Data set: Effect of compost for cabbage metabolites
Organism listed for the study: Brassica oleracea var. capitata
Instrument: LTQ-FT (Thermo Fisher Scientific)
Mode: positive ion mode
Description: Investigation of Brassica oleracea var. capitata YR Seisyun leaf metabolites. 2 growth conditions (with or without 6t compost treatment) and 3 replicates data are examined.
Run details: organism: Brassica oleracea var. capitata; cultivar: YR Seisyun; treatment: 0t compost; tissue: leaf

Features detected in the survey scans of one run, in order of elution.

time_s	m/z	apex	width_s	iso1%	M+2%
1265	1123.600	6.4e3	21	112	-
1267	869.222	2.2e4	9	-	-
1267	224.185	1.5e4	11	-	-
1267	308.000	1.4e4	18	-	-
1267	202.087	1.2e4	11	-	-
1269	117.590	9.2e3	100	-	-
1272	117.589	1.1e4	44	-	-
1272	189.016	1.1e4	14	-	-
1272	405.447	1.0e4	90	-	-
1272	223.487	8.9e3	13	-	-
1276	381.035	2.6e4	65	-	-
1276	811.902	1.4e4	19	-	-
1276	1118.764	9.8e3	144	-	-
1279	249.206	1.9e4	50	-	-
1279	726.359	1.9e4	56	-	-
1281	304.646	8.6e3	21	-	-
1283	195.087	1.3e4	34	-	-
1283	199.029	1.2e4	34	-	-
1283	377.046	7.7e3	44	-	-
1286	839.260	2.0e4	14	-	-
1286	309.997	1.2e4	34	-	-
1286	405.200	7.7e3	86	-	-
1288	212.116	1.0e4	10	-	-
1288	195.087	9.3e3	34	-	-
1288	405.209	9.0e3	125	-	-
1291	212.118	3.0e4	13	-	-
1291	382.029	1.9e4	47	-	-
1291	1080.356	1.7e4	8	-	-
1291	610.296	1.3e4	12	-	-
1291	223.488	9.1e3	28	-	-
1295	224.185	1.6e4	13	-	-
1295	469.339	7.9e3	125	-	-
1295	810.954	7.2e3	8	-	-
1297	551.853	1.6e4	11	-	-
1297	1102.623	1.1e4	51	-	-
1297	612.290	9.5e3	38	-	-
1297	811.440	6.5e3	22	-	-
1297	376.020	5.4e3	32	-	-
1300	188.019	1.8e4	63	-	-
1300	198.185	1.2e4	56	-	-
